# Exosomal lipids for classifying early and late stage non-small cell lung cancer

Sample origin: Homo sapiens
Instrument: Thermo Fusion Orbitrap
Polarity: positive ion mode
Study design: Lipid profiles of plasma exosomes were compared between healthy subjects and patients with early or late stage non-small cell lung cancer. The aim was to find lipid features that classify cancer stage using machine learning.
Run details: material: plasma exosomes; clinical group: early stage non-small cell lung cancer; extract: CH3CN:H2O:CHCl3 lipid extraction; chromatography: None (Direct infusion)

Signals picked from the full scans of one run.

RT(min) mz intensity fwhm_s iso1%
2.22 722.681 4.5e4 38 -
2.22 505.425 4.4e4 22 -
2.22 319.300 4.4e4 38 -
2.22 281.211 4.3e4 27 -
2.22 740.552 4.3e4 32 -
2.22 305.172 4.3e4 27 -
2.22 533.205 4.2e4 59 -
2.22 1008.908 4.2e4 38 -
2.22 397.230 4.1e4 59 -
2.22 430.265 4.0e4 27 -
2.22 930.848 3.9e4 65 -
2.22 311.222 3.8e4 22 -
2.22 328.248 3.8e4 27 -
2.22 700.484 3.7e4 27 -
2.22 223.169 3.3e4 22 -
2.59 204.093 8.0e3 23 -
2.59 190.073 9.1e2 47 -
2.69 202.078 6.1e5 41 18
2.69 187.012 2.5e2 29 -
2.79 202.077 3.8e3 53 9
2.79 200.062 1.3e3 29 -
2.79 205.088 5.5e2 47 -
2.88 218.073 5.1e2 47 -
2.88 187.015 2.9e2 35 -
2.88 202.070 2.9e2 41 -
2.88 1170.553 2.8e2 35 -
2.98 204.093 8.0e3 29 -
2.98 201.968 5.3e2 35 -
2.98 202.068 2.8e2 41 -
3.08 204.089 1.3e4 35 -
3.08 215.073 1.9e3 47 16
3.08 173.449 1.3e3 47 -
3.08 202.080 1.1e3 41 -
3.08 219.080 6.2e2 47 -
3.08 206.109 5.9e2 47 -
3.08 178.078 5.4e2 47 -
3.08 202.082 5.1e2 41 -
3.08 202.083 4.5e2 41 -
3.08 345.655 4.4e2 47 -
3.18 202.079 3.4e3 18 -
3.18 205.101 1.2e3 47 -
3.18 216.081 1.0e3 47 -
3.18 1215.469 5.0e2 41 -
3.18 201.640 3.8e2 47 -
3.47 594.161 1.1e6 22 32
3.47 900.798 5.1e5 17 -
3.47 898.784 4.0e5 22 -
3.56 590.426 4.9e6 22 31
3.56 634.453 4.9e6 22 37
3.56 678.479 4.8e6 22 36
3.56 546.400 4.0e6 22 31
3.56 722.505 3.8e6 22 40
3.56 502.374 2.9e6 22 29
3.56 877.805 2.7e6 345 -
3.56 766.531 2.7e6 22 42
3.56 872.770 2.6e6 81 -
3.56 810.601 1.9e6 49 -
3.56 548.504 1.9e6 44 30
3.56 458.348 1.8e6 22 24
3.56 810.557 1.6e6 22 43
3.56 427.378 1.4e6 22 33
3.56 353.136 1.3e6 22 19
3.56 444.405 1.1e6 22 26
3.56 220.182 1.1e6 22 -
3.56 851.789 9.1e5 38 -
3.56 903.820 8.5e5 184 -
3.56 854.584 8.1e5 22 45
3.56 205.159 7.5e5 22 -
3.56 384.217 7.0e5 22 -
3.56 822.754 6.8e5 33 -
3.56 371.147 6.0e5 22 -
3.56 414.321 5.9e5 22 -
3.56 419.316 5.3e5 27 25
3.56 449.360 5.1e5 22 -
3.56 458.322 4.2e5 22 33
3.56 898.610 3.9e5 22 48
3.56 692.494 3.6e5 22 -
3.56 436.309 3.3e5 27 54
3.56 391.284 3.3e5 38 -
3.56 648.468 3.0e5 22 -
3.56 905.836 2.9e5 178 -
3.56 574.395 2.9e5 22 -
3.56 635.411 2.9e5 22 -
3.56 706.474 2.8e5 22 -
3.56 662.448 2.8e5 22 -
3.56 732.374 2.7e5 22 -
3.56 530.369 2.6e5 22 -
3.56 480.335 2.6e5 27 44
3.56 679.438 2.5e5 33 -
3.56 789.620 2.5e5 97 -
3.56 648.432 2.4e5 22 -
3.56 683.283 2.4e5 27 -
3.56 736.521 2.4e5 22 -
3.56 402.228 2.4e5 22 -
3.56 560.416 2.4e5 27 -
3.56 618.421 2.3e5 27 -
3.56 665.272 2.3e5 22 -
3.56 604.442 2.3e5 22 -
3.56 516.390 2.2e5 22 -
3.56 604.406 2.2e5 22 -
3.56 414.296 2.2e5 22 60
3.56 726.573 2.1e5 22 -
3.56 560.379 2.1e5 22 -
3.56 682.547 2.1e5 22 -
3.56 723.464 2.1e5 22 -
3.56 418.222 2.0e5 27 -
3.56 524.361 1.9e5 27 -
3.56 486.343 1.9e5 22 -
3.56 591.385 1.8e5 22 -
3.56 441.298 1.8e5 22 -
3.56 638.520 1.7e5 22 -
3.56 553.459 1.7e5 38 -
3.56 750.500 1.7e5 22 -
3.56 692.458 1.7e5 27 -
3.56 275.162 1.7e5 22 -
3.56 767.490 1.7e5 22 -
3.56 516.353 1.6e5 22 -
3.56 736.484 1.5e5 22 -
3.56 942.636 1.4e5 22 -
3.56 928.832 1.2e5 32 -
3.56 370.295 1.1e5 22 -
3.65 219.174 1.3e7 27 17
3.65 879.741 9.4e5 38 -
3.65 761.588 8.9e5 65 -
3.65 279.232 8.0e5 48 20
3.65 808.585 5.9e5 38 -
3.65 180.138 5.5e5 32 -
3.65 163.112 4.1e5 16 -
3.65 161.096 3.8e5 32 -
3.65 179.107 3.6e5 38 -
3.65 556.860 3.2e5 43 -
3.65 488.872 2.8e5 48 -
3.65 907.772 2.1e5 44 -
3.65 855.741 2.0e5 48 -
3.65 926.816 1.9e5 27 -
3.65 203.143 1.7e5 43 -
3.65 780.551 1.7e5 16 -
3.65 216.923 1.5e5 32 -
3.65 352.897 1.1e5 92 -
3.65 236.177 9.9e4 43 -
3.65 669.441 9.7e4 172 -
3.65 599.391 8.2e4 33 -
3.65 429.089 7.7e4 258 -
3.74 420.885 1.8e5 75 -
3.74 207.102 1.1e5 32 -
3.74 333.204 1.0e5 59 -
3.74 433.331 9.2e4 33 -
3.74 225.112 8.7e4 264 -
3.74 252.159 7.1e4 113 -
3.83 217.159 2.1e5 38 -
3.83 295.190 1.4e5 38 -
3.83 265.180 1.1e5 38 -
3.83 269.138 8.1e4 38 -
3.83 284.295 6.2e4 27 -
3.92 193.122 1.4e6 59 11
3.92 221.154 8.4e5 43 11
3.92 249.185 4.1e5 43 -
3.92 277.216 2.4e5 32 -
3.92 209.117 2.4e5 59 -
3.92 239.128 1.3e5 48 -
3.92 251.164 1.0e5 38 -
3.92 299.185 9.8e4 32 -
3.92 191.107 9.1e4 27 -
3.92 271.154 7.9e4 210 -
3.92 237.185 6.9e4 59 -
3.92 894.703 6.4e4 70 -
3.92 833.586 5.6e4 59 -
3.92 397.230 5.6e4 43 -
4.01 924.801 3.6e5 108 -
4.01 926.817 1.7e5 48 -
4.01 331.224 1.1e5 32 -
4.01 237.149 9.0e4 108 -
4.01 929.836 5.3e4 54 -
4.19 1215.459 9.9e4 59 -
4.19 649.428 6.6e4 59 -
4.19 310.241 5.3e4 43 -
4.46 1215.399 6.5e4 48 -
4.55 492.884 8.9e4 161 -
4.64 907.772 1.8e5 22 -
4.64 670.444 4.2e4 38 -
4.73 761.588 7.2e5 27 -
4.73 926.816 1.4e5 32 -
4.73 668.870 7.1e4 108 -
4.73 424.897 6.6e4 124 -
4.73 696.847 4.6e4 38 -
4.82 855.741 2.6e5 54 -
4.82 575.717 8.9e4 145 -
4.82 899.710 5.8e4 92 -
4.91 848.539 5.5e4 65 -
4.91 299.314 5.5e4 54 -
5.00 173.449 1.3e5 43 -
5.00 744.554 6.2e4 86 -
5.00 802.556 5.7e4 81 -
5.00 925.725 5.4e4 43 -
5.09 793.609 8.5e4 86 -
5.09 301.205 6.8e4 43 -
5.09 869.700 5.9e4 32 -
5.09 561.376 5.4e4 43 -
5.09 284.295 5.3e4 48 -
5.18 822.755 5.4e5 75 -
5.18 907.772 2.0e5 48 -
5.18 779.593 7.0e4 59 -
5.18 430.244 6.8e4 129 -
5.18 701.559 6.6e4 75 -
5.18 531.468 6.4e4 27 -
5.18 644.625 6.1e4 48 -
5.18 739.650 5.0e4 38 -
5.27 810.601 1.6e6 92 -
5.27 761.588 8.0e5 43 -
5.27 924.801 3.2e5 102 -
5.27 905.757 2.5e5 151 -
5.27 780.554 2.1e5 43 -
5.27 340.357 1.4e5 264 -
5.27 606.546 1.1e5 226 -
5.27 561.331 8.7e4 264 -
5.27 259.190 8.1e4 156 -
5.27 948.802 7.4e4 22 -
5.27 1057.916 6.4e4 178 96
5.27 582.458 6.4e4 75 -
5.27 216.159 5.7e4 97 -
5.27 795.609 5.6e4 97 -
5.36 906.826 7.2e4 91 -
5.36 214.180 7.1e4 86 -
5.45 584.473 7.6e4 253 -
5.45 356.069 6.3e4 86 -
5.54 499.905 6.1e4 38 -
5.63 216.923 6.2e4 54 -
5.71 879.741 9.0e5 124 -
5.71 761.588 7.8e5 113 -
5.71 855.741 2.1e5 59 -
5.71 321.315 8.2e4 393 -
5.71 517.305 7.2e4 167 -
5.71 802.556 6.9e4 48 -
5.71 833.586 6.7e4 54 -
5.71 739.650 6.2e4 27 -
5.71 310.240 5.9e4 38 -
5.80 789.620 2.0e5 59 -
5.80 638.572 7.0e4 215 -
5.80 317.215 5.8e4 156 -
5.80 328.357 5.7e4 102 -
5.80 540.330 5.7e4 43 -
5.80 797.742 5.0e4 54 -
5.89 669.180 8.1e4 178 -
5.89 853.805 7.2e4 172 -
5.89 204.089 7.1e4 140 -
5.98 173.449 2.0e5 65 -
5.98 537.169 6.7e4 242 -
5.98 837.774 6.2e4 75 -
5.98 635.880 6.1e4 75 -
6.07 836.616 1.3e5 140 -
6.07 252.159 5.7e4 59 -
6.25 879.741 8.8e5 27 -
6.25 384.223 8.0e4 291 -
6.25 1215.765 7.7e4 48 -
6.25 649.094 7.7e4 75 -
6.25 433.331 7.3e4 161 -
6.25 474.402 6.2e4 129 -
6.43 813.620 3.4e5 200 -
6.43 796.621 6.6e4 215 -
6.52 808.585 5.9e5 172 -
6.52 907.772 2.1e5 81 -
6.52 789.619 1.9e5 43 -
6.52 634.753 8.7e4 167 -
6.52 301.205 8.4e4 70 -
6.52 241.143 7.5e4 291 -
6.52 251.164 7.2e4 65 -
6.52 909.788 7.0e4 151 -
6.52 605.357 6.7e4 172 -
6.52 354.337 6.2e4 172 -
6.52 736.433 5.5e4 38 -
6.52 599.390 5.4e4 43 -
6.61 569.454 8.9e4 280 -
6.61 291.195 8.6e4 231 -
6.61 701.410 7.9e4 377 -
6.61 239.091 7.9e4 70 -
6.61 309.279 6.5e4 32 -
6.61 828.552 6.4e4 199 -
6.61 238.144 6.3e4 140 -
6.70 836.616 1.3e5 54 -
6.70 894.703 7.2e4 188 -
6.70 538.431 7.1e4 118 -
6.70 237.185 6.4e4 86 -
6.70 505.425 6.4e4 43 -
6.79 851.789 7.7e5 264 -
6.79 855.741 2.6e5 54 -
6.79 432.368 7.4e4 280 -
6.79 609.389 7.3e4 199 -
6.79 275.162 6.6e4 102 -
6.79 410.472 6.2e4 188 -
6.79 236.177 6.0e4 124 -
6.79 222.157 5.9e4 54 -
6.88 905.757 2.4e5 70 -
6.88 1196.825 6.6e4 205 -
6.88 950.817 6.3e4 124 -
6.88 887.789 5.7e4 38 -
6.97 924.801 3.1e5 22 -
6.97 789.619 2.0e5 32 -
6.97 759.638 5.8e4 43 -
6.97 867.684 5.8e4 102 -
7.06 524.348 5.6e4 32 -
7.15 907.772 2.3e5 38 -
7.24 822.755 5.9e5 172 -
7.24 905.756 2.7e5 22 -
7.24 780.554 2.2e5 92 -
7.24 869.700 8.1e4 129 -
7.24 309.279 6.3e4 140 -
7.24 356.069 5.2e4 70 -
7.24 551.381 5.0e4 27 -
7.24 921.731 4.9e4 59 -
7.33 865.805 7.2e4 199 -
7.33 606.370 5.1e4 32 -
7.33 228.232 5.0e4 32 -
7.42 928.745 6.7e4 97 -
7.42 777.123 6.3e4 48 -
7.42 689.606 5.5e4 32 -
7.42 337.308 5.5e4 48 -
7.51 879.741 1.0e6 70 -
7.51 855.741 2.6e5 54 -
7.51 802.556 6.5e4 65 -
7.51 930.760 5.8e4 124 -
7.60 352.898 7.8e4 253 -
7.60 558.857 6.7e4 48 -
7.60 668.870 5.3e4 48 -
7.69 907.772 2.1e5 81 -
7.78 905.757 2.5e5 97 -
7.78 853.804 8.2e4 75 -
7.78 649.428 7.9e4 221 -
7.78 877.795 7.6e4 307 -
7.78 441.413 6.9e4 167 -
7.78 551.632 6.0e4 92 -
7.78 540.330 5.4e4 118 -
7.78 515.891 4.8e4 32 -
7.96 216.923 7.7e4 75 -
7.96 848.539 5.7e4 92 -
8.05 781.557 1.2e5 75 -
8.14 766.692 5.4e4 54 -
8.23 366.373 6.1e4 242 -
8.23 359.204 5.9e4 27 -
8.23 884.776 5.6e4 113 -
8.32 872.770 2.1e6 275 -
8.32 879.741 9.1e5 54 -
8.32 759.637 6.4e4 140 -
8.32 688.551 6.1e4 129 -
8.32 610.540 5.9e4 43 -
8.32 683.490 4.9e4 92 -
8.32 768.554 4.7e4 54 -
8.32 310.240 4.6e4 59 -
8.41 836.616 1.4e5 108 -
8.41 858.755 5.7e4 27 -
8.41 291.195 5.4e4 48 -
8.41 735.573 5.2e4 65 -
8.50 317.215 5.9e4 65 -
8.50 238.144 5.9e4 81 -
8.50 876.570 5.9e4 97 -
8.50 239.091 5.6e4 54 -
8.50 599.390 5.6e4 97 -
8.50 907.852 5.4e4 48 -
8.59 634.753 8.1e4 92 -
8.59 669.180 6.8e4 70 -
8.59 833.586 6.5e4 75 -
8.59 788.672 6.3e4 135 -
8.68 810.601 1.4e6 27 -
8.68 926.817 2.0e5 248 -
8.68 789.620 1.8e5 102 -
8.68 887.789 5.4e4 65 -
8.94 644.625 6.1e4 86 -
8.94 216.159 5.4e4 43 -
8.94 551.632 5.3e4 32 -
9.03 515.891 5.1e4 43 -
9.12 879.741 8.8e5 27 -
9.12 853.726 4.0e5 350 -
9.12 924.801 2.7e5 38 -
9.12 836.616 1.5e5 102 -
9.12 328.357 5.7e4 205 -
9.12 315.309 5.6e4 48 -
9.12 928.745 5.6e4 75 -
9.21 810.601 1.7e6 65 -
9.21 761.588 8.9e5 124 -
9.21 907.772 2.6e5 65 -
9.21 497.343 7.1e4 167 -
9.21 869.700 6.5e4 59 -
9.21 410.472 6.4e4 27 -
9.21 723.684 6.4e4 81 -
9.21 433.331 5.9e4 86 -
9.21 428.229 5.3e4 75 -
9.30 216.923 7.0e4 65 -
9.30 558.857 5.9e4 59 -
9.30 431.917 5.6e4 48 -
9.57 797.742 5.5e4 86 -
9.57 317.215 5.4e4 59 -
9.66 649.094 7.7e4 86 -
9.75 924.801 2.5e5 32 -
9.75 186.149 5.1e4 43 -
9.75 735.573 5.1e4 38 -
9.84 291.195 5.5e4 54 -
9.84 310.240 4.5e4 32 -
10.11 926.817 1.7e5 75 -
10.20 496.304 5.5e4 81 -
